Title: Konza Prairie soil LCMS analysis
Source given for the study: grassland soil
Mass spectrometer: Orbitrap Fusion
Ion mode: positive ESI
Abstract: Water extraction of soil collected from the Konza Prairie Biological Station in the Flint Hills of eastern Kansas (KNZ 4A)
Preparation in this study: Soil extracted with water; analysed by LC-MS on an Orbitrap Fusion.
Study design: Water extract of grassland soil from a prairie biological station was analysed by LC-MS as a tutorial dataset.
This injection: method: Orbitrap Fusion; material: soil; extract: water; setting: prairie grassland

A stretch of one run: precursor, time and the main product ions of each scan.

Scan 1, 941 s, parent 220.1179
Ion m/z	relative abundance
56.905	10
84.996	17
90.047	100
94.960	10
97.897	22
116.017	20
124.012	53
141.938	15
184.113	18
202.043	19

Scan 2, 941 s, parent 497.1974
Ion m/z	relative abundance
125.966	44
137.926	100
144.015	16
154.070	8
167.983	34
185.960	30
198.137	5
203.974	63
276.070	6
278.008	61

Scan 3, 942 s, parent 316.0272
Ion m/z	relative abundance
115.976	24
156.984	65
171.042	8
173.058	26
185.167	26
215.054	13
229.054	100
246.990	8
248.812	33
281.052	9

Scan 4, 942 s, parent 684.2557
Ion m/z	relative abundance
68.896	5
84.984	64
96.868	20
108.939	14
114.862	5
126.939	36
144.920	100
162.898	28
307.001	6
339.709	4

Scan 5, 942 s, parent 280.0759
Ion m/z	relative abundance
59.892	42
94.976	100
95.967	7
111.050	9
138.994	20
154.067	69
155.990	6
164.916	8
197.999	92
200.051	19

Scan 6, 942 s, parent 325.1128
Ion m/z	relative abundance
96.945	19
127.084	21
158.813	100
163.992	17
176.870	52
188.791	15
190.809	27
215.030	18
264.937	24
279.948	22

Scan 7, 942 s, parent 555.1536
Ion m/z	relative abundance
154.062	12
234.097	100
278.074	43
408.071	3

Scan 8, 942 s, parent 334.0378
Ion m/z	relative abundance
83.917	16
102.025	11
180.957	30
187.086	15
216.991	30
230.810	15
246.786	27
248.948	35
262.938	11
316.046	100

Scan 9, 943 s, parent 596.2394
Ion m/z	relative abundance
74.926	17
84.938	62
91.043	53
92.972	54
96.938	38
117.095	5
126.960	64
162.181	11
162.877	100
254.916	14

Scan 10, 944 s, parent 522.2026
Ion m/z	relative abundance
84.978	49
90.922	7
96.865	17
109.036	3
126.919	42
144.831	100
162.119	3
162.885	11

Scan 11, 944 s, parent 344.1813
Ion m/z	relative abundance
69.933	100
72.059	18
181.058	62
185.056	48
209.046	39
215.157	22
229.195	63
245.129	45
309.173	15
326.990	15

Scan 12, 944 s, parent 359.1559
Ion m/z	relative abundance
167.939	36
179.973	26
185.059	36
195.055	26
209.037	28
237.013	59
245.110	100
255.085	44
283.022	48
325.071	54

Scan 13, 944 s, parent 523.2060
Ion m/z	relative abundance
84.949	53
85.928	17
90.996	11
96.985	10
127.000	79
127.859	31
144.959	100
145.956	41
278.057	11
420.009	19

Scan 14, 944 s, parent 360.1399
Ion m/z	relative abundance
70.004	81
162.968	32
167.077	20
168.117	20
185.141	80
213.083	19
236.975	18
245.104	100
246.249	25
325.034	21

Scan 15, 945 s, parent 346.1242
Ion m/z	relative abundance
69.986	100
87.899	15
125.019	20
166.998	21
185.048	63
213.113	18
231.024	91
241.076	29
268.975	19
311.083	30

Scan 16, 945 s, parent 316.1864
Ion m/z	relative abundance
71.923	4
85.999	11
116.048	24
157.025	67
173.073	10
181.108	4
185.021	17
215.122	16
229.078	100
298.828	4

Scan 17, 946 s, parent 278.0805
Ion m/z	relative abundance
59.927	34
95.045	92
111.074	9
121.033	3
138.989	17
154.000	59
164.937	4
198.074	100

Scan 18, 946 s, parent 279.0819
Ion m/z	relative abundance
59.925	23
60.906	11
95.017	45
95.970	59
139.983	10
154.084	15
155.054	56
198.111	10
199.021	100
204.791	11

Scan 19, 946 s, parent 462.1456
Ion m/z	relative abundance
84.872	50
102.991	19
127.012	23
130.899	30
144.938	33
149.039	20
158.859	30
176.908	45
340.975	46
358.860	100

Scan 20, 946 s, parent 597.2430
Ion m/z	relative abundance
74.955	24
91.031	56
96.903	41
126.914	58
144.995	100
145.914	57
162.900	79
164.016	25
256.024	23
278.046	20

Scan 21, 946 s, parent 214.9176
Ion m/z	relative abundance
83.008	49
84.914	42
94.977	52
116.106	41
123.042	39
128.061	100
128.985	97
135.033	57
154.988	47
156.041	40

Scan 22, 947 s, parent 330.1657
Ion m/z	relative abundance
69.963	82
72.067	8
90.953	15
148.998	11
171.110	12
185.066	6
222.980	9
224.967	14
229.041	54
231.129	100

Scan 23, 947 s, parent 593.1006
Ion m/z	relative abundance
95.019	5
197.985	5
233.995	4
278.050	51
279.093	6
334.019	15
402.885	5
445.971	67
462.028	100
475.103	42

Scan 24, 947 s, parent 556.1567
Ion m/z	relative abundance
153.984	12
154.984	11
234.064	100
235.025	86
277.990	45
278.935	35
393.137	6

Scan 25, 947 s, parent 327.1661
Ion m/z	relative abundance
98.862	21
115.988	35
124.969	29
152.995	23
184.121	25
194.979	13
212.987	61
232.924	12
268.176	20
293.057	100

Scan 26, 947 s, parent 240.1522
Ion m/z	relative abundance
72.891	31
108.985	27
151.966	38
162.889	35
165.840	96
176.022	20
194.178	18
196.079	18
208.078	33
222.231	100

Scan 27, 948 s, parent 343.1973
Ion m/z	relative abundance
69.942	49
83.011	17
118.043	21
162.949	11
180.022	62
180.982	100
208.008	97
209.022	64
215.057	47
325.169	48

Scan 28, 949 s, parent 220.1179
Ion m/z	relative abundance
71.934	11
84.960	17
89.970	100
94.979	14
97.867	20
116.032	17
124.006	44
142.037	22
183.989	14
202.103	21

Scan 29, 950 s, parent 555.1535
Ion m/z	relative abundance
153.964	13
198.035	3
233.967	100
248.107	4
277.984	39

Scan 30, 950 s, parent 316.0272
Ion m/z	relative abundance
69.955	89
86.120	7
116.028	20
156.973	57
173.060	19
185.026	12
215.092	5
229.133	100
234.979	7
246.990	10

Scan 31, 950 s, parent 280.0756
Ion m/z	relative abundance
59.890	42
94.928	100
95.976	7
111.119	9
139.050	14
149.904	5
154.063	71
176.832	5
198.084	95
200.087	15

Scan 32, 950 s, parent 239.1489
Ion m/z	relative abundance
72.944	11
89.046	100
90.918	21
107.145	9
133.023	29
149.107	10
160.944	14
175.073	13
206.947	9
220.933	24

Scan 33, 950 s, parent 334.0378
Ion m/z	relative abundance
86.088	58
142.050	14
173.208	37
180.947	30
187.036	100
201.050	48
216.993	36
246.901	15
270.207	14
316.080	47

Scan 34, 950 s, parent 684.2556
Ion m/z	relative abundance
68.916	6
85.004	73
96.944	19
98.938	6
126.944	100
144.140	6
144.902	100
162.928	9
223.040	12
271.030	6

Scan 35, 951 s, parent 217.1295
Ion m/z	relative abundance
59.909	9
70.900	8
111.996	30
114.023	11
115.071	27
115.940	51
129.928	9
156.930	12
157.998	100
175.057	22

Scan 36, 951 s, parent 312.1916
Ion m/z	relative abundance
71.949	4
116.132	16
148.847	6
169.096	31
194.897	3
197.019	5
213.043	100
214.952	7
295.170	5
312.191	6

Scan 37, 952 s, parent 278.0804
Ion m/z	relative abundance
59.894	36
94.989	91
110.944	7
121.031	3
139.014	15
153.965	65
165.084	5
198.065	100

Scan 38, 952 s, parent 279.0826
Ion m/z	relative abundance
94.947	55
95.940	65
148.896	50
155.003	65
158.823	43
186.855	41
199.033	100
204.844	48
214.897	36
232.804	68

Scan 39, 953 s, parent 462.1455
Ion m/z	relative abundance
84.891	49
90.972	15
126.904	22
130.915	23
144.992	37
148.949	20
158.867	38
176.902	51
340.970	42
358.933	100

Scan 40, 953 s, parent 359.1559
Ion m/z	relative abundance
69.966	100
167.984	27
180.073	30
181.021	42
185.099	35
236.952	38
245.033	89
255.054	41
283.015	41
325.062	49

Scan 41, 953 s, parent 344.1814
Ion m/z	relative abundance
69.902	100
167.001	16
181.002	39
184.994	56
195.998	14
209.065	30
212.975	14
229.107	71
245.107	32
309.088	20

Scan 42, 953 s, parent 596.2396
Ion m/z	relative abundance
84.956	40
90.915	47
92.877	56
126.915	53
149.086	18
162.940	100
255.045	21
278.227	18
306.195	14
434.798	11

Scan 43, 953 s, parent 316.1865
Ion m/z	relative abundance
59.970	8
86.015	8
115.942	19
155.053	9
156.996	69
173.063	26
183.057	7
185.065	17
215.090	9
229.151	100

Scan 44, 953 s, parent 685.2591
Ion m/z	relative abundance
68.949	8
84.866	91
85.970	15
96.887	13
126.892	100
128.060	37
144.932	95
145.973	29
162.188	7
223.104	4

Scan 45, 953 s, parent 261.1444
Ion m/z	relative abundance
68.992	8
83.873	53
86.015	100
129.918	20
132.059	26
152.003	5
169.965	11
197.998	23
215.955	6
244.018	6

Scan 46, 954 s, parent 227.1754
Ion m/z	relative abundance
54.966	7
69.971	7
82.953	8
84.026	11
99.960	100
115.990	11
209.166	11

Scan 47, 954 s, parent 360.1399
Ion m/z	relative abundance
163.134	19
166.957	21
168.180	17
185.085	89
195.999	16
236.995	22
245.007	100
246.087	20
283.207	24
325.178	20

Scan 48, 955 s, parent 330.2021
Ion m/z	relative abundance
69.962	96
72.045	8
90.965	11
148.994	12
153.071	11
171.033	21
223.020	8
225.041	14
229.114	90
231.017	100

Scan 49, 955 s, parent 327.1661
Ion m/z	relative abundance
69.931	55
98.938	15
115.926	28
125.066	22
152.933	30
183.941	22
213.079	47
233.069	9
268.150	20
293.085	100

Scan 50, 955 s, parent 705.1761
Ion m/z	relative abundance
200.822	23
203.890	18
218.911	19
231.058	17
261.183	28
279.007	37
291.095	100
320.989	37
362.928	32
381.069	22

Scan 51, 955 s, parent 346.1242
Ion m/z	relative abundance
69.922	100
115.987	10
125.116	10
167.066	13
185.033	72
213.074	15
231.138	73
240.946	26
269.135	18
310.999	25

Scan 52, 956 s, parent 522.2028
Ion m/z	relative abundance
84.923	55
90.993	13
96.914	24
99.001	8
108.928	10
126.138	8
127.117	65
144.918	100
162.945	31
400.878	7

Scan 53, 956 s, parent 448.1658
Ion m/z	relative abundance
60.905	8
84.909	60
96.870	23
98.928	8
109.009	9
114.906	4
126.988	50
144.832	100
162.969	11
301.338	4

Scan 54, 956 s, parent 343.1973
Ion m/z	relative abundance
69.953	36
72.096	21
83.006	12
83.916	14
180.034	56
181.082	100
208.020	76
209.051	64
215.003	28
325.111	40

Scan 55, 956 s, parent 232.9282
Ion m/z	relative abundance
85.015	23
94.966	21
125.073	23
142.923	34
159.020	24
161.029	41
168.951	25
173.147	32
187.020	100
204.915	25

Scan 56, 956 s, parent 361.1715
Ion m/z	relative abundance
69.918	17
85.989	17
129.933	10
133.000	36
147.002	11
156.031	11
182.987	9
187.130	13
201.072	100
246.020	15

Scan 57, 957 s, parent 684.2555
Ion m/z	relative abundance
68.943	8
84.911	66
96.987	17
98.920	6
126.943	95
144.877	100
162.943	9
222.942	7
229.010	5
270.954	5

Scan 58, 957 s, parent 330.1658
Ion m/z	relative abundance
69.979	100
73.998	7
90.915	19
148.980	9
153.068	6
171.000	19
199.026	7
224.916	13
229.082	86
231.089	85

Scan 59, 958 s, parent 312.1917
Ion m/z	relative abundance
70.000	52
116.075	15
169.005	37
197.104	8
212.962	100
215.082	7

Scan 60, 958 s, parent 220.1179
Ion m/z	relative abundance
69.960	18
85.005	49
90.026	100
95.002	26
98.014	40
113.135	25
116.063	33
124.010	21
142.022	31
201.973	26

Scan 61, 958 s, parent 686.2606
Ion m/z	relative abundance
84.868	33
110.044	14
126.988	100
128.064	22
144.164	19
144.865	88
145.965	19
146.848	21
163.010	11
263.818	18

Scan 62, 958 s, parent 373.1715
Ion m/z	relative abundance
69.935	82
141.026	22
147.885	23
180.162	56
181.010	100
186.988	36
208.074	85
209.025	35
245.032	41
355.062	69

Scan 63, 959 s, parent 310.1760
Ion m/z	relative abundance
69.940	48
98.058	11
116.117	19
125.850	18
149.010	4
166.981	6
186.836	4
195.129	7
213.085	100
293.024	4

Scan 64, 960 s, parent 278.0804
Ion m/z	relative abundance
59.936	36
94.949	100
110.991	10
138.988	14
153.974	65
191.039	5
198.101	98
218.940	4
234.119	4
246.173	4

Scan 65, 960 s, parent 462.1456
Ion m/z	relative abundance
84.892	37
90.927	15
126.964	14
144.937	34
148.941	20
158.877	26
176.911	27
224.997	12
340.952	42
358.888	100

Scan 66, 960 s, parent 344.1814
Ion m/z	relative abundance
69.900	100
85.998	13
154.983	15
181.088	34
184.976	59
208.944	19
215.141	14
229.107	75
245.073	21
309.244	17

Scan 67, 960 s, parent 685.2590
Ion m/z	relative abundance
84.910	100
96.982	17
98.026	11
126.914	79
127.935	16
144.973	92
146.017	19
164.004	7
222.854	10
324.733	8

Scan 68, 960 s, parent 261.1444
Ion m/z	relative abundance
83.914	46
86.018	100
130.017	16
132.109	12
168.989	9
170.136	10
186.867	44
198.028	29
204.848	9
214.976	9

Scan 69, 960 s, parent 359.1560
Ion m/z	relative abundance
180.100	87
181.053	100
195.023	29
207.980	49
208.996	63
236.939	41
244.994	87
282.993	29
325.159	40
341.162	32

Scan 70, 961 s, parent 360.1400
Ion m/z	relative abundance
86.063	22
126.008	19
162.972	19
167.081	19
185.079	84
200.083	25
213.108	16
245.019	100
255.011	15
342.028	16

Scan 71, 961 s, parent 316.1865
Ion m/z	relative abundance
69.906	92
101.061	10
115.934	49
128.107	12
155.072	14
156.970	61
173.050	40
185.028	23
229.137	100
255.867	14

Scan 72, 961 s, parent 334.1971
Ion m/z	relative abundance
86.068	30
100.968	15
141.054	8
141.940	13
143.082	8
156.004	4
173.050	15
183.113	5
187.045	100
201.048	41

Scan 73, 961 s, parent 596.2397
Ion m/z	relative abundance
73.051	9
84.944	52
90.959	48
93.080	75
96.970	25
127.003	38
144.920	95
162.878	100
255.115	9
279.952	12

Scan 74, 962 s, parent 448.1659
Ion m/z	relative abundance
84.947	78
90.914	27
96.946	21
98.937	6
106.885	7
108.903	11
115.004	3
126.947	47
144.910	100
162.874	20

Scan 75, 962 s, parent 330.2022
Ion m/z	relative abundance
70.008	100
73.980	6
90.982	19
148.969	12
168.973	9
171.089	24
223.047	7
224.986	13
229.095	84
231.002	97

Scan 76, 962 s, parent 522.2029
Ion m/z	relative abundance
91.089	5
96.996	11
108.941	6
126.973	46
144.981	100
162.899	21
289.042	4
300.094	4
325.037	5
415.115	4

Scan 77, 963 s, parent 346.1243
Ion m/z	relative abundance
87.930	15
125.115	9
166.959	12
185.154	63
213.181	11
231.041	100
241.078	27
269.012	17
281.860	10
311.007	35

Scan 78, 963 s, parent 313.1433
Ion m/z	relative abundance
90.982	100
148.928	59
168.891	5
170.123	4
186.840	16
204.830	4
213.107	4
214.003	6
224.923	5
252.918	4

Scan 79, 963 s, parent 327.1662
Ion m/z	relative abundance
69.946	67
98.887	24
116.008	21
125.098	19
152.987	27
186.812	100
213.013	66
237.962	21
262.957	28
292.995	93

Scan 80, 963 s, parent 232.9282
Ion m/z	relative abundance
142.902	6
150.829	4
161.043	6
168.913	26
186.190	12
186.858	100
190.968	3
200.835	10
205.009	18

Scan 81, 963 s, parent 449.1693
Ion m/z	relative abundance
60.974	10
84.909	66
85.915	29
96.983	12
97.982	11
126.928	51
127.936	21
144.901	100
145.938	49
280.897	13

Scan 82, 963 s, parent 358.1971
Ion m/z	relative abundance
85.991	38
132.088	23
160.928	12
180.981	100
183.142	45
199.020	14
209.026	79
211.048	23
229.142	47
261.036	12

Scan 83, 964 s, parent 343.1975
Ion m/z	relative abundance
69.966	81
72.027	32
180.115	73
181.030	97
208.131	100
209.019	82
215.114	68
230.231	28
252.987	29
325.208	78

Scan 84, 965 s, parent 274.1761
Ion m/z	relative abundance
85.943	11
153.972	34
171.993	100
257.106	7

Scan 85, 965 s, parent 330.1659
Ion m/z	relative abundance
69.907	100
74.055	6
90.949	18
148.902	16
153.115	6
171.066	20
223.115	10
224.933	17
229.097	74
231.022	100

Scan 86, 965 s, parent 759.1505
Ion m/z	relative abundance
231.059	11
249.025	12
255.059	4
303.014	6
314.911	11
320.930	4
333.099	5
362.990	100
380.900	6
495.158	12

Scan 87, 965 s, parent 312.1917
Ion m/z	relative abundance
71.956	10
98.103	6
115.981	21
169.093	51
197.150	10
212.969	100
226.935	4

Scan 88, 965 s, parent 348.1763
Ion m/z	relative abundance
83.916	10
86.020	12
100.931	15
128.116	9
129.129	10
147.976	8
154.952	7
173.007	100
183.108	10
201.013	51

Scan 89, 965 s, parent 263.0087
Ion m/z	relative abundance
73.922	27
84.054	36
86.911	20
102.080	51
130.023	70
147.958	39
186.938	100
188.997	42
199.072	24
217.079	26

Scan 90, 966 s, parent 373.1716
Ion m/z	relative abundance
69.902	82
112.096	58
172.135	70
180.081	58
181.065	88
187.071	87
208.043	100
209.003	99
244.970	53
355.188	89

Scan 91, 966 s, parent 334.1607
Ion m/z	relative abundance
87.960	6
101.033	8
141.052	13
142.041	9
143.012	11
155.974	14
173.198	28
183.067	9
187.092	96
201.093	100

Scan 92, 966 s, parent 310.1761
Ion m/z	relative abundance
69.956	42
97.946	7
116.074	13
126.005	13
167.136	4
213.016	100

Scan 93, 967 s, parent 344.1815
Ion m/z	relative abundance
69.957	100
86.041	13
166.893	16
181.038	28
184.992	64
208.972	15
212.964	12
229.077	80
245.028	14
309.110	23

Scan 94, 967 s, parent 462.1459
Ion m/z	relative abundance
72.938	9
84.879	13
90.955	10
130.893	8
148.857	19
159.006	10
166.924	8
176.976	13
340.914	45
358.872	100

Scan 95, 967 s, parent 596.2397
Ion m/z	relative abundance
72.930	11
74.911	21
85.008	58
90.915	62
92.928	58
97.002	20
126.955	33
144.855	81
163.084	100
325.353	10

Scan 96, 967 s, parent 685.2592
Ion m/z	relative abundance
84.874	42
85.978	8
96.993	16
126.941	37
127.967	23
144.815	100
145.917	22
163.032	13
195.117	6
389.109	7

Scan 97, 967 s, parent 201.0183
Ion m/z	relative abundance
80.947	40
94.931	39
97.069	40
99.965	28
123.006	39
141.035	29
154.893	33
169.035	44
184.156	32
186.838	100

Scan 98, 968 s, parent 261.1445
Ion m/z	relative abundance
83.986	5
85.950	10
102.941	8
168.914	18
186.888	100
197.009	7
200.998	8
204.782	23
214.854	16
243.109	6

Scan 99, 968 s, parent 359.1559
Ion m/z	relative abundance
69.881	81
112.039	52
171.972	100
179.974	47
181.098	80
208.120	27
209.078	46
212.988	43
245.016	27
341.067	43

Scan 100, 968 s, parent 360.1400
Ion m/z	relative abundance
69.932	100
87.986	22
124.984	18
126.073	19
155.000	17
163.039	21
185.052	76
200.070	18
213.082	20
245.090	74
